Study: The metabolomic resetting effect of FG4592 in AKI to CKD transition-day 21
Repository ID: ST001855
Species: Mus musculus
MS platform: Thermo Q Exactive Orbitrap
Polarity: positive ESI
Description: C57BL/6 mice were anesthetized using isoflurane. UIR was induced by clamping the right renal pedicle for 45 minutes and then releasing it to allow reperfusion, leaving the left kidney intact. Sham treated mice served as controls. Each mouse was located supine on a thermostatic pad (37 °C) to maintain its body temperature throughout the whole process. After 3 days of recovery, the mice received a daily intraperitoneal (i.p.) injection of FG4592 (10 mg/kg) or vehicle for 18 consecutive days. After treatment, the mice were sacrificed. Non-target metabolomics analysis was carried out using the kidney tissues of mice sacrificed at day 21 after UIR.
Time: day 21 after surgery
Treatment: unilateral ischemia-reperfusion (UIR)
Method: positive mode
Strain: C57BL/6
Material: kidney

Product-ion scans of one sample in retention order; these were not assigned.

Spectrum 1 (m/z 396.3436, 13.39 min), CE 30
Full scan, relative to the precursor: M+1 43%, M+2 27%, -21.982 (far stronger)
> 20 %: m/z 396.3442
≤ 20 %: m/z 396.2362	396.4301	396.4517

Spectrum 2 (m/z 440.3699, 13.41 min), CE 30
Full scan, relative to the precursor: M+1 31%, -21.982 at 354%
> 20 %: m/z 440.3704
≤ 20 %: m/z 440.2442	440.4689	440.4972

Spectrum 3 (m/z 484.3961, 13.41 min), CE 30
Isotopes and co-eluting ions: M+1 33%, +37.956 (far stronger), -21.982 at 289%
> 20 %: m/z 484.3966
≤ 20 %: m/z 53.9341	104.1072	184.0732	313.2726

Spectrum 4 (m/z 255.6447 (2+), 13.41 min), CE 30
> 20 %: m/z 57.0706	71.0861	85.1016	95.0858	190.0006	191.9958	208.0110
≤ 20 %: m/z 81.0703	109.1013	175.9852

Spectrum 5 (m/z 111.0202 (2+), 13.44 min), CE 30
> 20 %: m/z 69.0704	87.0044	88.0046	88.5034	96.0094	97.0097	115.9642
≤ 20 %: m/z 98.0072	113.9639	133.9742

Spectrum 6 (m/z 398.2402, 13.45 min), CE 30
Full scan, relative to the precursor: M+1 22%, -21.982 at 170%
> 20 %: m/z 398.2408
≤ 20 %: m/z 184.0730

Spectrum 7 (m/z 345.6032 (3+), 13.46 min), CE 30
> 20 %: m/z 102.0915	123.1168	193.1385	195.0501	202.1070	211.0448	229.0551	302.1956	311.2938	368.3517

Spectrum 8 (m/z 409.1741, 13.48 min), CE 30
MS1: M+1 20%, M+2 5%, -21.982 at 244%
> 20 %: m/z 409.1743
≤ 20 %: m/z 57.0705	84.0811	109.1011	184.0725

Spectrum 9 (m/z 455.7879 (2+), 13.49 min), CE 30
> 20 %: m/z 86.0968	104.1071	184.0730	240.0990	313.2729	314.0291	506.3596
≤ 20 %: m/z 71.0861	314.2767	524.2636

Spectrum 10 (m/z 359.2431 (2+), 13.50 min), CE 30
> 20 %: m/z 199.0450	239.1123	255.1074	256.1086
≤ 20 %: m/z 57.0696	183.0502	200.0455	223.1175	240.1136	279.1802

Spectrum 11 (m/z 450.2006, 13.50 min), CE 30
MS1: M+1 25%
> 20 %: m/z 409.1743
≤ 20 %: m/z 74.0969	410.1776	450.2012

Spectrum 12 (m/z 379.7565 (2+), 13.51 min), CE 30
> 20 %: m/z 57.0706	71.0860	81.0703	85.1016	95.0858	109.1012	241.0211	264.2678	313.2732	405.2138

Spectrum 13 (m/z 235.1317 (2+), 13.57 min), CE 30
> 20 %: m/z 57.0708	92.6754	104.1076	150.9902	170.9791	179.9789	188.0011	193.1221	194.0817	194.9804

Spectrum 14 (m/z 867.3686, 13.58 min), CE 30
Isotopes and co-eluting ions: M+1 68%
> 20 %: m/z 453.1668
≤ 20 %: m/z 184.0731	454.1698

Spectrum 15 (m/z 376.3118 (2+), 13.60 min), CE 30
> 20 %: m/z 102.0915	123.1167	302.1956	311.2937	368.3514
≤ 20 %: m/z 62.0607	81.0703	369.3546	376.3133	568.4559

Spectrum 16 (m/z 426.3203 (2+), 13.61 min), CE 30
> 20 %: m/z 81.0704	85.0288	95.0858	123.1167	184.0730	202.1071	311.2931	326.2680	326.7704	368.3524

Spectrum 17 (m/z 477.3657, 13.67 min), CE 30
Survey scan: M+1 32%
> 20 %: m/z 250.1772	437.1927
≤ 20 %: m/z 251.1805	337.2727

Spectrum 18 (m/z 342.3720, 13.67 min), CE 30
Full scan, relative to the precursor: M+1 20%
> 20 %: m/z 342.3723
≤ 20 %: m/z 57.0706	58.0657	71.0860	174.1850	184.0731	230.2471	283.2620	301.1386	324.3613

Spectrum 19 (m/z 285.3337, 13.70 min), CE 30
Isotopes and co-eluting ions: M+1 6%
> 20 %: m/z 285.3340
≤ 20 %: m/z 57.0705	60.0814	69.0704	71.0860	83.0856	85.1015	97.1013	98.1046	268.2631

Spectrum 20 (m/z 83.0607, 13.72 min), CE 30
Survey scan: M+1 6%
> 20 %: m/z 56.0502	83.0608
≤ 20 %: m/z 55.0550	57.0342	59.0498

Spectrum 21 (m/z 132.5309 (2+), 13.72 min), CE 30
> 20 %: m/z 86.0968	88.0045	89.0022	97.0098	98.0074	99.5124	100.5101	108.5176	109.5153
≤ 20 %: m/z 106.0149

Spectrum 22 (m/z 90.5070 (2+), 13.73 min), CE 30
> 20 %: m/z 72.0813
≤ 20 %: m/z 55.0549	70.0656	72.0448	73.0846

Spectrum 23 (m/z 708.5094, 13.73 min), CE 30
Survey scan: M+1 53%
> 20 %: m/z 184.0732	495.2650	551.3281
≤ 20 %: m/z 55.0302	57.0706	81.0702	439.2015	496.2682	552.3333	607.3903

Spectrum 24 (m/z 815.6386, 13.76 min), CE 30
> 20 %: m/z 184.0730
≤ 20 %: m/z 86.0968	185.0766

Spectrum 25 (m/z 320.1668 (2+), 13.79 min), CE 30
> 20 %: m/z 60.0451	92.6723	92.6774	140.8326	175.2526	184.0716	257.1082	257.2669	429.5485	561.0230

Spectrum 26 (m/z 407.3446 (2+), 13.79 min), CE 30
> 20 %: m/z 184.0730	264.2681
≤ 20 %: m/z 57.0706	69.0705	71.0862	81.0704	83.0859	85.1015	95.0858	109.1013

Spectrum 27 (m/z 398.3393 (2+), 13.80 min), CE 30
> 20 %: m/z 184.0731	264.2682
≤ 20 %: m/z 57.0707	71.0861	83.0859	85.1015	86.0967	95.0858	265.2710	298.3105

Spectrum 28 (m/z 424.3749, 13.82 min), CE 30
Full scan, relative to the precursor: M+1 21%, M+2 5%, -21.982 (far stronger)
> 20 %: m/z 424.3755
≤ 20 %: m/z 424.4952

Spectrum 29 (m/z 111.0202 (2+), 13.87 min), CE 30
> 20 %: m/z 55.0550	69.0705	88.0046	88.5034	97.0098
≤ 20 %: m/z 87.0045	98.0073	106.0151	115.9641	133.9742

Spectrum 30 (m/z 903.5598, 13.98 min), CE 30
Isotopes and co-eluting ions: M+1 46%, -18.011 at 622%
> 20 %: m/z 184.0731	503.2455	537.2480	538.2557	547.2317	564.2308	565.2432	607.2539	625.2631
≤ 20 %: m/z 624.2539

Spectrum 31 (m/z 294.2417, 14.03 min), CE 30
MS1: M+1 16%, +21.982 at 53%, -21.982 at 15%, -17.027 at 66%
> 20 %: m/z 52.0242	90.9250	175.1237	197.0143	199.1393	240.8190

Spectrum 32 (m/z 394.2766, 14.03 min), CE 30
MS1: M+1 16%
> 20 %: m/z 67.2283	92.6718	92.6779	165.9786	166.9426	230.0922
≤ 20 %: m/z 159.3716

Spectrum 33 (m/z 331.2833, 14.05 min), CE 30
> 20 %: m/z 50.0563	54.9650	142.9161	300.9500

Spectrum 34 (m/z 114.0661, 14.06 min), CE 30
> 20 %: m/z 52.5799	56.7865	58.1609	64.0905	78.7085	85.0052	88.4651
